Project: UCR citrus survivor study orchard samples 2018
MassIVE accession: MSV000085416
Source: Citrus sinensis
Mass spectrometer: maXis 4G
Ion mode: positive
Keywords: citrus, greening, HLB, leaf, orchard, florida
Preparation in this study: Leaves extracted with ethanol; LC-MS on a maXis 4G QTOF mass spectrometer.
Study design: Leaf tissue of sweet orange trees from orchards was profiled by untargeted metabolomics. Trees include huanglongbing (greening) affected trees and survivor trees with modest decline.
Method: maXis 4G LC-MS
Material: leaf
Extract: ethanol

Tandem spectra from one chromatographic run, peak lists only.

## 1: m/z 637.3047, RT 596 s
163.0122 (78), 295.1935 (193), 296.1984 (90), 313.2046 (197), 314.2068 (115), 331.2169 (177), 332.2203 (112), 337.0239 (185), 393.0864 (102), 459.2195 (66), 460.2179 (95), 500.2171 (56), 505.2293 (81), 525.1766 (140), 531.2355 (56), 551.4299 (125), 552.4340 (69), 571.2918 (65), 574.2501 (152), 575.2646 (94), 581.2369 (216), 582.2487 (147), 591.2606 (103), 634.1417 (104), 634.2723 (138), 634.4921 (117), 635.2760 (168), 637.3033 (999)

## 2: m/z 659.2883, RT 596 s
174.1259 (106), 185.0451 (101), 199.9827 (98), 202.9917 (113), 213.1442 (98), 297.0870 (96), 307.1177 (96), 331.2120 (213), 333.2739 (98), 334.1158 (96), 335.1354 (115), 403.1954 (181), 413.3449 (141), 500.2521 (103), 542.8362 (101), 545.1201 (103), 573.2491 (108), 583.2634 (145), 590.2858 (131), 603.2770 (110), 610.3103 (117), 612.3323 (117), 613.2993 (110), 621.3389 (117), 656.3203 (183), 657.2767 (350), 657.5018 (122), 659.2906 (999)

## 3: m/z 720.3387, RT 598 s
189.1256 (30), 259.1010 (38), 369.1743 (33), 446.1686 (49), 460.2105 (51), 517.2524 (86), 531.2180 (32), 531.2470 (35), 532.2694 (89), 545.2491 (102), 546.2505 (66), 560.2681 (158), 561.2672 (88), 563.2655 (32), 590.2739 (40), 599.5151 (75), 604.2822 (42), 618.3012 (86), 632.3286 (74), 633.3257 (45), 634.3275 (30), 646.3062 (87), 647.3040 (67), 661.3287 (652), 662.3310 (263), 663.3265 (84), 700.4942 (30), 720.3416 (999)

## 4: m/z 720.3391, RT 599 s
379.2013 (54), 446.1940 (72), 459.1956 (48), 460.2118 (47), 475.2142 (92), 500.2336 (90), 502.2244 (58), 517.2453 (165), 518.2568 (75), 530.2169 (50), 532.2742 (59), 545.2450 (235), 546.2479 (80), 560.2684 (178), 561.2706 (155), 562.2802 (52), 576.2764 (54), 604.2979 (56), 632.2938 (84), 632.3442 (53), 646.3019 (175), 647.3055 (160), 660.3235 (101), 661.3263 (999), 662.3316 (497), 663.3243 (107), 687.4090 (52), 720.3434 (799)

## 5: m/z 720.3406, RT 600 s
195.0018 (63), 237.1015 (67), 435.2399 (61), 455.1601 (88), 461.1501 (71), 473.1811 (63), 474.1986 (63), 491.2181 (76), 504.2578 (71), 517.2465 (56), 533.2697 (68), 545.2413 (241), 546.2474 (117), 560.2651 (175), 562.2667 (76), 593.2669 (105), 594.2891 (60), 599.4984 (78), 604.3038 (60), 618.2943 (155), 632.3049 (90), 633.3238 (139), 646.3076 (110), 648.3114 (72), 661.3273 (999), 662.3308 (359), 717.3365 (60), 720.3403 (994)

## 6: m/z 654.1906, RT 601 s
337.3083 (106), 464.1023 (46), 465.1101 (38), 479.1264 (46), 491.1004 (40), 491.1533 (42), 492.0999 (115), 493.1049 (68), 493.1550 (39), 494.1523 (590), 495.1545 (136), 496.1456 (141), 497.1530 (44), 506.1202 (165), 507.1201 (81), 508.1133 (69), 521.1362 (94), 522.1458 (64), 523.1417 (72), 539.2433 (150), 594.1677 (999), 595.1750 (381), 596.1678 (503), 597.1681 (127), 615.2599 (102), 616.2553 (46), 651.3090 (68), 654.1903 (474)

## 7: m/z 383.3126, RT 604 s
109.1024 (20), 111.1186 (17), 123.0398 (33), 131.0497 (16), 137.0629 (16), 175.0363 (19), 175.0730 (15), 183.1168 (15), 203.0293 (35), 215.0202 (15), 229.0912 (24), 245.0765 (37), 259.0973 (17), 272.1008 (23), 295.2162 (16), 297.2619 (18), 305.0659 (16), 313.1124 (25), 313.1436 (153), 314.1452 (100), 318.8694 (22), 366.0627 (18), 379.0725 (17), 381.1016 (18), 381.1584 (18), 381.2610 (16), 381.3323 (17), 383.3133 (999)

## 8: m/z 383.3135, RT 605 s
109.1033 (14), 117.0718 (11), 124.0473 (11), 129.0086 (15), 132.0909 (12), 137.0553 (14), 137.0966 (12), 157.0206 (17), 193.0847 (21), 215.0381 (16), 215.0678 (12), 229.0526 (28), 230.0515 (15), 230.0870 (12), 255.0716 (18), 257.0837 (34), 271.0973 (65), 313.1459 (217), 314.1436 (74), 321.1302 (12), 327.1616 (23), 339.7142 (16), 340.0125 (13), 340.2173 (16), 345.2450 (14), 354.2282 (15), 381.1950 (22), 383.3147 (999)

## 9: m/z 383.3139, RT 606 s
131.0003 (19), 161.0304 (40), 169.0566 (22), 181.1009 (19), 195.1028 (31), 203.0191 (25), 207.1370 (20), 214.9842 (20), 215.0348 (22), 229.0536 (28), 243.1047 (38), 257.0783 (84), 259.0908 (29), 267.1194 (25), 271.0965 (69), 282.0581 (23), 295.1412 (23), 299.1685 (31), 301.1592 (20), 313.1431 (237), 314.1483 (35), 322.1479 (30), 373.2797 (20), 381.1656 (33), 381.2004 (39), 381.2323 (25), 381.3035 (163), 383.3139 (999)

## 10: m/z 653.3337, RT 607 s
278.1145 (43), 431.1776 (52), 434.2008 (48), 435.2182 (66), 435.2585 (52), 447.2110 (73), 449.1916 (52), 461.2343 (59), 463.2075 (49), 480.2865 (52), 493.2629 (94), 495.2296 (60), 507.2489 (48), 523.2385 (69), 537.2417 (46), 551.2655 (63), 561.2308 (46), 565.2758 (52), 566.2842 (101), 567.2975 (71), 581.2324 (52), 581.3147 (91), 582.1932 (44), 594.1682 (49), 607.2855 (58), 608.2985 (60), 611.2944 (52), 653.3307 (999)

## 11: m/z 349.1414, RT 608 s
77.0036 (128), 123.0754 (213), 136.9295 (85), 215.0317 (97), 237.0603 (88), 245.0816 (65), 245.1140 (60), 252.1269 (88), 257.1143 (94), 260.9918 (88), 268.0932 (71), 282.1116 (97), 291.1176 (45), 293.2007 (97), 303.1643 (114), 305.1234 (179), 308.2315 (62), 315.1953 (114), 324.1194 (79), 325.9997 (79), 347.2574 (65), 349.1439 (999)

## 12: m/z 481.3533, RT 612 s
107.0864 (61), 181.0836 (44), 236.1843 (56), 239.0533 (46), 251.0671 (273), 252.0702 (109), 267.0972 (58), 269.0724 (62), 279.8948 (46), 281.1010 (75), 305.2058 (44), 345.1557 (55), 365.7036 (46), 419.3900 (42), 421.2538 (42), 435.1542 (53), 443.2701 (44), 444.3596 (49), 446.2598 (46), 461.3607 (42), 463.4015 (46), 478.2477 (47), 478.3516 (66), 478.9872 (44), 479.2266 (77), 479.2972 (60), 479.3507 (169), 481.3519 (999)

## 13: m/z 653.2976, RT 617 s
229.0875 (88), 241.0893 (63), 435.2217 (67), 445.2072 (84), 447.2179 (75), 452.2127 (73), 464.2207 (67), 479.1304 (78), 493.2570 (88), 494.1512 (103), 495.1520 (122), 496.1466 (196), 503.2427 (153), 504.2431 (92), 508.1139 (68), 521.1313 (80), 521.2496 (113), 533.2590 (80), 537.1970 (63), 565.2448 (885), 566.2565 (185), 567.2446 (143), 594.1672 (999), 595.1699 (466), 596.1713 (278), 597.1672 (91), 651.3135 (650), 653.2978 (981)

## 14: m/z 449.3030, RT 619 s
85.1009 (85), 98.1044 (71), 98.9856 (120), 126.9833 (81), 138.1015 (71), 149.0969 (89), 155.0135 (351), 164.1560 (69), 174.9376 (83), 183.0426 (999), 184.0409 (81), 191.0782 (91), 205.1140 (71), 224.0648 (66), 239.0868 (58), 249.1760 (77), 253.0710 (73), 262.1145 (85), 287.1683 (69), 289.1273 (58), 293.2490 (69), 304.2340 (69), 335.2096 (71), 351.2546 (81), 366.2312 (64), 418.8123 (77), 445.2811 (77), 447.3169 (145)

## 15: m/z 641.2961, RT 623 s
197.1149 (34), 379.1944 (32), 381.2113 (32), 396.1958 (46), 440.2300 (45), 453.2237 (36), 476.2114 (44), 481.2240 (33), 481.2554 (36), 483.2701 (33), 487.2089 (34), 498.2290 (35), 511.2628 (59), 512.2759 (75), 550.2483 (35), 553.2760 (36), 555.2979 (70), 556.2880 (35), 565.2820 (37), 577.2776 (39), 597.3079 (47), 598.2797 (82), 599.2911 (431), 600.2875 (126), 601.3093 (33), 638.2998 (246), 639.3077 (73), 641.2969 (999)

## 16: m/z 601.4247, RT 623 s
145.1001 (294), 158.1044 (214), 159.1144 (176), 161.1264 (152), 165.0936 (347), 169.1040 (163), 173.1289 (150), 177.0919 (150), 195.1179 (166), 203.1422 (208), 221.1527 (999), 222.1532 (262), 243.1784 (278), 247.1711 (171), 300.2049 (190), 341.2376 (163), 345.2377 (323), 367.2578 (163), 461.2325 (182), 476.3104 (176), 520.3594 (160), 521.3590 (192), 535.2983 (216), 583.4126 (334), 584.4160 (206), 599.2914 (171), 599.4066 (187), 601.4175 (556)

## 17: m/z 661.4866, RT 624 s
81.0683 (25), 123.1182 (25), 231.0804 (33), 253.1053 (29), 289.1565 (32), 318.2660 (25), 338.1642 (23), 341.2339 (25), 354.2125 (25), 370.9605 (23), 403.1854 (43), 404.1854 (47), 424.3282 (25), 426.2057 (23), 429.7188 (28), 493.2593 (46), 517.8538 (23), 519.2374 (23), 520.8611 (25), 535.4667 (23), 554.2070 (25), 573.2525 (25), 581.2578 (23), 658.2635 (28), 659.2532 (24), 659.3230 (81), 659.4493 (34), 661.4861 (999)

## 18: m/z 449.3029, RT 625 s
122.0985 (112), 145.1028 (88), 147.1172 (148), 155.0070 (233), 155.1748 (100), 160.0958 (106), 180.1470 (100), 181.0894 (136), 183.0420 (999), 189.1701 (115), 193.0760 (136), 193.1911 (154), 200.9911 (115), 226.1370 (91), 227.1814 (88), 249.1108 (88), 265.0760 (88), 286.8035 (118), 311.1152 (109), 333.3652 (103), 382.7875 (79), 389.2951 (106), 411.1016 (288), 419.0960 (97), 430.3645 (121), 447.1624 (106), 447.3610 (230), 447.3966 (266)

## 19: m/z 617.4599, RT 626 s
107.9586 (13), 111.0794 (21), 122.1010 (15), 133.0997 (26), 136.0858 (19), 139.0033 (15), 247.0385 (20), 249.1491 (32), 269.0835 (17), 319.0523 (14), 328.1935 (13), 337.2727 (20), 340.1886 (16), 419.1360 (15), 431.3074 (20), 459.3477 (14), 476.2253 (15), 491.1262 (14), 503.3634 (13), 529.4579 (13), 536.8813 (14), 539.2479 (27), 549.2979 (18), 550.3057 (14), 585.4119 (40), 614.2591 (19), 614.4875 (34), 617.4598 (999)

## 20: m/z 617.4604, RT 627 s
104.0764 (24), 105.1119 (29), 137.0598 (23), 155.1081 (30), 157.1218 (32), 189.0969 (23), 197.1519 (24), 259.0874 (23), 261.1143 (31), 351.0567 (25), 358.1435 (22), 418.1711 (22), 452.3056 (31), 453.3036 (30), 501.3323 (27), 503.3695 (22), 519.2324 (27), 529.0739 (22), 539.2227 (32), 540.7572 (22), 585.4254 (30), 586.4292 (22), 596.2823 (32), 613.3590 (24), 614.2725 (27), 615.4555 (26), 615.4901 (23), 617.4587 (999)

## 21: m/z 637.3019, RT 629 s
403.1962 (117), 417.1740 (119), 417.2040 (89), 418.1829 (93), 419.2175 (128), 432.1890 (143), 447.2181 (300), 448.2216 (147), 451.2110 (89), 459.2144 (143), 461.2161 (91), 474.2095 (111), 475.2109 (150), 501.2258 (101), 519.2009 (92), 534.2166 (93), 547.2604 (103), 548.2498 (105), 567.2634 (108), 575.2631 (770), 576.2702 (405), 577.3077 (113), 608.2629 (108), 609.3046 (155), 620.2895 (117), 635.2836 (951), 635.4911 (168), 637.3021 (999)

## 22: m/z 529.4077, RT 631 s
86.1034 (47), 90.9346 (43), 109.0253 (44), 113.0510 (63), 118.9618 (44), 121.1011 (51), 135.1169 (82), 137.0460 (50), 148.0488 (42), 153.0496 (64), 179.0704 (42), 193.1170 (52), 197.0497 (42), 210.9500 (42), 232.0055 (50), 251.0909 (47), 271.1084 (43), 272.1147 (47), 299.1638 (68), 300.0589 (43), 331.1527 (40), 365.2248 (40), 389.2575 (47), 445.2678 (42), 496.2565 (47), 526.2745 (39), 527.2915 (44), 529.4100 (999)

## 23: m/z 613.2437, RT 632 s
123.1134 (121), 137.0583 (214), 143.0800 (111), 163.0729 (121), 167.0700 (135), 169.1215 (138), 175.0401 (131), 208.0763 (118), 231.1050 (128), 232.9824 (128), 233.0634 (149), 243.0641 (156), 253.0495 (111), 355.1654 (114), 385.2306 (197), 420.2175 (145), 421.2427 (128), 453.3186 (135), 471.2765 (114), 525.1985 (166), 534.1991 (114), 558.3478 (135), 561.3718 (114), 610.2951 (159), 610.4937 (131), 611.3810 (114), 611.4269 (176), 613.2429 (999)

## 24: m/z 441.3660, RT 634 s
79.0527 (39), 81.0705 (38), 95.0831 (74), 119.0841 (156), 121.0991 (48), 123.0461 (55), 123.1218 (42), 133.1013 (63), 149.1349 (75), 153.0887 (56), 165.1338 (41), 177.1659 (97), 187.1458 (59), 189.1634 (48), 190.0121 (40), 191.1842 (59), 201.1631 (56), 217.1944 (46), 219.1698 (53), 219.2108 (53), 229.1975 (48), 231.2121 (51), 237.1890 (47), 252.2018 (41), 271.2404 (43), 424.3747 (45), 439.2493 (999), 439.3526 (75)

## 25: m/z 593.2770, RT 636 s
101.0625 (72), 104.0719 (92), 111.1180 (105), 140.0684 (98), 147.0802 (83), 189.1301 (78), 251.1308 (111), 259.0962 (64), 287.0510 (119), 307.1455 (75), 321.2498 (92), 349.1449 (167), 351.2530 (80), 407.2211 (72), 431.1960 (65), 445.1906 (80), 459.2304 (67), 477.2329 (108), 524.3580 (83), 533.2499 (167), 534.2504 (165), 575.6521 (70), 577.2884 (78), 578.2886 (80), 579.2902 (98), 591.2603 (123), 591.4029 (65), 593.2746 (999)

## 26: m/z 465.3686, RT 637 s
81.0724 (106), 105.9005 (111), 107.0604 (117), 123.0849 (106), 135.0807 (194), 137.0565 (103), 146.1014 (117), 165.0906 (106), 177.1339 (114), 202.0561 (108), 209.1535 (131), 217.0334 (106), 232.0501 (128), 236.0805 (123), 248.0514 (106), 319.2500 (114), 350.8992 (103), 381.3389 (108), 384.9770 (120), 396.2912 (211), 399.3698 (108), 405.0849 (120), 409.0786 (106), 421.3689 (106), 422.3149 (106), 445.3670 (188), 463.3632 (285), 465.3725 (999)

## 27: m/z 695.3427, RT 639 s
177.0540 (175), 263.2700 (186), 269.9388 (183), 270.9838 (157), 314.1717 (164), 363.1669 (183), 383.3749 (175), 395.1624 (183), 403.1910 (179), 413.1660 (164), 441.3729 (522), 460.2254 (343), 475.2398 (216), 515.2085 (198), 548.2430 (283), 573.4853 (224), 575.2712 (999), 576.2686 (421), 577.2690 (291), 613.7692 (190), 621.3151 (168), 649.2999 (943), 650.3047 (473), 651.3036 (198), 674.5141 (183), 691.5168 (227), 692.5787 (183), 693.5195 (160)

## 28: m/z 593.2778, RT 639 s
139.0743 (56), 147.0466 (76), 151.0748 (77), 194.0914 (58), 268.1213 (66), 281.2331 (53), 325.0877 (66), 340.1223 (57), 350.1436 (98), 365.2541 (52), 405.2038 (104), 407.2193 (57), 419.2243 (63), 435.2139 (66), 447.2213 (94), 459.2267 (55), 460.2118 (77), 461.2362 (126), 477.2618 (74), 505.2424 (67), 522.2784 (67), 533.2620 (133), 559.9509 (53), 565.2883 (55), 578.2925 (156), 591.3789 (60), 591.4086 (72), 593.2827 (999)

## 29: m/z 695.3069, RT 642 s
439.2570 (87), 447.2172 (73), 448.2244 (89), 451.2102 (93), 462.2292 (112), 479.2025 (109), 489.2392 (85), 501.1937 (137), 507.2400 (159), 515.2056 (84), 517.2227 (109), 532.1635 (82), 551.2252 (75), 562.2584 (93), 575.2568 (101), 589.2438 (102), 593.2809 (82), 607.2905 (106), 608.2968 (399), 609.2941 (142), 610.3297 (100), 635.2875 (75), 651.2898 (178), 677.2863 (75), 691.5379 (105), 692.5292 (186), 693.4405 (101), 695.3086 (999)

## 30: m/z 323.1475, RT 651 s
120.0559 (84), 129.0677 (108), 194.0091 (79), 211.0710 (99), 212.0742 (149), 213.0608 (156), 215.1098 (75), 225.0926 (174), 227.0789 (127), 229.0962 (88), 238.0679 (106), 239.0674 (271), 241.0470 (163), 241.0919 (90), 243.0703 (129), 253.0840 (90), 271.0935 (179), 281.0789 (443), 282.0753 (79), 285.1104 (77), 286.1487 (77), 297.1132 (217), 299.7076 (77), 303.0626 (90), 311.1291 (90), 311.1458 (81), 321.1348 (115), 323.1469 (999)

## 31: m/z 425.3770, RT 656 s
85.0281 (408), 85.0634 (204), 110.1040 (188), 121.0996 (310), 123.1199 (228), 133.0981 (245), 135.1238 (249), 136.1203 (281), 149.1341 (208), 161.1301 (400), 163.1464 (184), 175.1557 (192), 205.0919 (184), 219.2100 (179), 237.1079 (249), 253.1580 (204), 257.2247 (347), 269.2231 (196), 377.2162 (277), 385.1849 (171), 394.1492 (184), 395.2360 (290), 397.2397 (212), 407.3691 (196), 423.1721 (220), 423.1934 (228), 423.3568 (550), 425.3809 (999)

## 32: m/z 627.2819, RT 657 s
261.1384 (28), 353.1707 (28), 354.1828 (44), 358.1820 (28), 367.1707 (37), 369.2086 (125), 370.2051 (35), 379.2004 (34), 382.1694 (33), 425.2002 (116), 426.2035 (36), 451.2129 (63), 452.2193 (44), 453.1980 (44), 453.2276 (34), 462.2005 (32), 470.2668 (31), 498.2534 (61), 525.2510 (38), 526.2567 (203), 527.2624 (109), 553.2430 (197), 554.2502 (119), 555.2647 (36), 609.4550 (52), 610.2593 (33), 625.3445 (29), 627.2824 (999)

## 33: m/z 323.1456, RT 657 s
109.0990 (130), 114.0877 (151), 117.0734 (141), 123.0336 (127), 151.0746 (144), 155.0844 (257), 182.0721 (151), 183.0827 (204), 189.0977 (165), 191.0639 (144), 209.0998 (134), 211.0720 (218), 213.0144 (141), 215.8884 (134), 219.0997 (127), 239.0684 (348), 241.0466 (176), 243.8887 (165), 253.0865 (274), 255.0671 (183), 263.0993 (120), 281.0783 (999), 282.0873 (341), 285.1118 (510), 297.1073 (443), 299.0982 (222), 321.1310 (239), 323.1450 (767)

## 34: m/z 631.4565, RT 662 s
93.0718 (170), 95.0843 (229), 119.0880 (168), 137.0610 (936), 137.1362 (191), 138.0623 (152), 165.0916 (213), 165.1296 (163), 203.1784 (139), 223.0611 (187), 225.0412 (154), 227.0357 (172), 232.1751 (144), 249.1874 (503), 266.9994 (157), 277.1808 (703), 278.1884 (213), 281.0508 (189), 285.0126 (244), 299.0627 (216), 337.2740 (320), 351.2221 (202), 356.0696 (141), 371.0990 (374), 613.4405 (833), 614.4485 (342), 629.4523 (191), 631.4556 (999)

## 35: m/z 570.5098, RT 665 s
79.0531 (239), 93.0706 (173), 125.0572 (138), 134.1048 (116), 136.1152 (129), 181.0828 (154), 195.0948 (129), 201.1676 (113), 238.2176 (121), 262.2501 (294), 280.2693 (184), 281.2679 (239), 284.2892 (165), 298.2806 (275), 314.2339 (107), 316.2691 (151), 326.2651 (118), 345.2397 (198), 399.1952 (105), 424.7104 (105), 516.4543 (165), 530.0378 (110), 534.4911 (127), 552.4996 (875), 553.5048 (371), 567.2900 (135), 568.5738 (283), 570.5123 (999)

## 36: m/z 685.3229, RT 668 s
123.0404 (221), 225.1331 (200), 409.2045 (246), 416.8975 (157), 423.2155 (184), 437.2263 (292), 438.2375 (218), 441.2062 (175), 450.2383 (157), 451.2084 (230), 467.2392 (188), 497.2487 (175), 507.2720 (181), 509.2565 (301), 510.2574 (249), 524.2878 (267), 526.2833 (270), 536.2781 (154), 538.2865 (264), 551.2717 (215), 552.2697 (163), 595.2908 (314), 612.2803 (274), 639.2844 (839), 640.2991 (403), 641.3297 (357), 642.3246 (314), 685.3270 (999)

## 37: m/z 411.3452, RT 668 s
81.0718 (50), 87.0568 (44), 118.9771 (45), 127.1117 (45), 155.0250 (44), 159.0345 (44), 159.9816 (42), 171.1204 (49), 175.1503 (46), 177.0839 (42), 183.0643 (60), 205.1554 (57), 229.1574 (46), 235.1568 (44), 240.8852 (44), 253.1015 (45), 262.1020 (58), 272.2668 (49), 281.7269 (68), 311.2948 (56), 339.1368 (62), 347.2647 (42), 350.9685 (45), 374.3575 (44), 392.3537 (56), 394.7294 (72), 409.2146 (91), 411.3438 (999)

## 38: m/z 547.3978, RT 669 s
90.9743 (40), 108.0955 (38), 166.0842 (48), 183.1036 (36), 200.1588 (46), 242.9623 (33), 243.1048 (35), 251.1383 (49), 274.0006 (32), 275.0869 (41), 276.0097 (36), 298.3487 (70), 309.3232 (41), 310.3130 (36), 341.2780 (35), 389.2646 (65), 403.3120 (29), 404.3236 (57), 421.3283 (598), 422.3307 (143), 423.3324 (65), 485.3277 (38), 509.3082 (58), 529.4025 (32), 531.4005 (38), 545.3856 (63), 545.4567 (45), 547.3973 (999)

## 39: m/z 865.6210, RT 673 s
218.8499 (23), 242.9367 (16), 245.1144 (17), 268.0889 (16), 281.0941 (17), 282.0475 (18), 291.0529 (19), 327.1555 (21), 339.2824 (17), 415.2039 (16), 431.1813 (19), 458.2439 (16), 486.1830 (17), 488.1004 (16), 491.1418 (18), 492.1595 (21), 504.1913 (16), 535.2917 (18), 549.2608 (19), 563.2953 (21), 621.3077 (48), 622.3182 (53), 623.3139 (19), 643.1483 (17), 643.2938 (188), 644.2965 (26), 862.3300 (24), 865.6243 (999)

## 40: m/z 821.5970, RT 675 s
114.0620 (14), 130.1035 (12), 143.0822 (18), 152.0009 (13), 177.1074 (13), 193.0794 (14), 253.1064 (19), 323.1444 (18), 330.1599 (14), 357.1678 (14), 363.2137 (14), 385.1983 (13), 400.2003 (13), 480.3564 (31), 481.2405 (15), 481.3637 (13), 483.2660 (16), 483.3439 (130), 484.3525 (16), 485.3558 (225), 486.3601 (80), 501.3878 (13), 517.3542 (23), 691.3055 (16), 817.6330 (15), 819.5129 (26), 819.5958 (15), 821.5969 (999)

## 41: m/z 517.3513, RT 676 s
81.0707 (29), 83.0829 (32), 95.0830 (34), 97.0422 (25), 121.1003 (42), 123.1234 (27), 137.1370 (22), 145.0986 (26), 181.0835 (28), 185.1573 (23), 239.2401 (77), 257.2473 (24), 259.1090 (25), 259.1893 (416), 313.2746 (303), 314.2795 (26), 331.2852 (26), 432.2185 (22), 457.3325 (48), 458.3189 (23), 458.3606 (20), 473.3557 (29), 497.3470 (23), 497.4226 (387), 498.4338 (117), 499.4338 (38), 515.2431 (35), 517.3516 (999)

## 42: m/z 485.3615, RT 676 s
87.9616 (26), 91.0383 (18), 113.0462 (20), 123.0431 (21), 163.0629 (20), 186.0232 (23), 189.1643 (19), 195.0954 (24), 197.0720 (19), 201.0903 (25), 213.0549 (17), 223.0880 (19), 232.0905 (20), 242.9948 (21), 249.1429 (20), 259.0957 (21), 262.1102 (21), 288.8301 (17), 313.2855 (18), 349.0616 (20), 363.2095 (28), 395.2731 (24), 467.4164 (21), 482.7492 (23), 483.1148 (19), 483.2444 (47), 483.3454 (999), 485.3621 (482)

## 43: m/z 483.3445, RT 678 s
97.0994 (33), 101.0589 (26), 155.0092 (27), 183.1067 (35), 189.1225 (31), 205.0538 (48), 227.0682 (25), 232.1679 (24), 238.1133 (24), 239.0833 (31), 259.1019 (26), 304.1129 (35), 306.3255 (35), 307.3018 (31), 311.1190 (31), 355.3114 (29), 365.3275 (24), 394.2579 (69), 421.1764 (24), 423.3323 (29), 438.2692 (31), 443.1197 (24), 480.3764 (36), 481.2074 (25), 481.3405 (41), 481.3957 (34), 481.4511 (24), 483.3473 (999)

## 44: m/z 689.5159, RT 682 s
83.0793 (14), 87.0426 (12), 126.0617 (11), 137.0555 (13), 163.1503 (13), 164.0532 (16), 188.0672 (12), 205.1950 (15), 211.0929 (20), 243.1470 (12), 279.1572 (11), 288.0323 (13), 301.2940 (13), 317.1011 (12), 325.1302 (19), 349.0466 (12), 365.2679 (15), 367.0769 (11), 381.1692 (12), 429.3321 (24), 443.2590 (13), 501.3901 (14), 524.3094 (12), 617.7718 (16), 635.4440 (12), 686.3458 (13), 687.3506 (17), 689.5174 (999)

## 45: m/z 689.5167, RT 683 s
125.0951 (74), 139.0763 (62), 164.9939 (89), 194.0770 (65), 195.0100 (68), 197.2255 (64), 283.1802 (64), 329.1647 (65), 342.2865 (62), 365.1557 (65), 429.3428 (171), 498.1537 (77), 517.4380 (73), 520.2576 (73), 554.7169 (79), 563.5032 (67), 621.3066 (62), 628.4512 (68), 643.3696 (70), 645.2849 (104), 650.0806 (62), 661.7538 (62), 677.3014 (65), 686.4313 (79), 686.5370 (68), 687.4741 (71), 687.5161 (76), 689.5182 (999)

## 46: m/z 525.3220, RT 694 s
135.1134 (15), 147.0478 (21), 165.1271 (16), 198.0477 (17), 263.1232 (19), 291.1605 (15), 321.1459 (18), 337.1559 (15), 345.3185 (17), 349.9868 (20), 355.0918 (17), 371.0838 (17), 443.9413 (16), 461.3674 (19), 463.3960 (19), 482.2513 (19), 483.3618 (33), 484.3524 (21), 485.3482 (28), 486.3610 (36), 494.7781 (18), 509.3805 (15), 522.4189 (17), 522.6080 (36), 523.2393 (18), 523.4285 (25), 523.6100 (21), 525.3238 (999)

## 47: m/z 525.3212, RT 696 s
127.9403 (53), 179.0662 (65), 207.1073 (68), 209.0798 (117), 211.1252 (61), 229.0844 (294), 265.0850 (171), 269.0468 (53), 281.0609 (53), 281.0795 (59), 305.1414 (53), 337.1422 (70), 374.0491 (58), 375.2068 (56), 382.2195 (56), 393.1204 (54), 404.9695 (54), 438.7833 (70), 444.2144 (76), 483.3411 (183), 484.3423 (104), 485.3529 (56), 499.3250 (61), 522.5935 (100), 523.2803 (68), 523.3431 (64), 523.4190 (221), 525.3217 (999)

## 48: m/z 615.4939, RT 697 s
83.0485 (591), 95.0870 (352), 119.0880 (549), 123.1174 (345), 147.1200 (506), 162.1249 (317), 171.1140 (303), 195.1008 (436), 197.1308 (373), 225.0468 (288), 231.2145 (422), 233.2320 (493), 255.1566 (295), 259.2060 (310), 334.2451 (704), 335.2566 (443), 360.3302 (450), 521.4316 (317), 547.7194 (331), 561.2849 (387), 573.4378 (338), 593.2752 (310), 597.4923 (739), 598.4987 (422), 612.4614 (668), 613.3060 (450), 613.4284 (605), 613.4804 (999)

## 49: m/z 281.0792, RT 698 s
97.1012 (96), 109.0639 (86), 111.1133 (107), 114.0908 (62), 115.8598 (67), 127.1093 (86), 134.0519 (64), 141.1249 (94), 142.9919 (83), 156.0631 (56), 156.0918 (72), 181.0936 (80), 196.1044 (64), 200.8778 (67), 212.2030 (96), 214.9859 (80), 223.2429 (75), 242.0511 (88), 242.8447 (35), 251.1347 (64), 265.2513 (134), 279.1514 (102), 279.1815 (88), 281.0809 (999)

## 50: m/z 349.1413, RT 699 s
169.9758 (108), 184.8885 (56), 219.0953 (88), 229.0002 (82), 231.0682 (79), 231.0928 (103), 235.0589 (97), 245.0827 (223), 275.1121 (79), 283.2480 (88), 285.1485 (47), 302.8148 (100), 308.1117 (62), 311.1276 (97), 327.3194 (53), 329.1653 (56), 337.0621 (100), 347.1818 (158), 349.1453 (999)

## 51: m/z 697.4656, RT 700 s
137.0608 (22), 149.1297 (19), 155.0103 (19), 261.2115 (20), 313.2693 (22), 335.2447 (20), 363.2153 (295), 364.2187 (37), 419.2396 (133), 420.2395 (24), 494.1517 (107), 496.1494 (34), 507.1447 (21), 508.1267 (23), 520.1390 (50), 521.1423 (32), 522.1497 (19), 565.2852 (28), 573.4847 (208), 574.4927 (115), 575.4949 (62), 594.3164 (28), 622.2054 (144), 623.2144 (41), 624.1998 (39), 625.2078 (26), 695.3414 (95), 697.4651 (999)
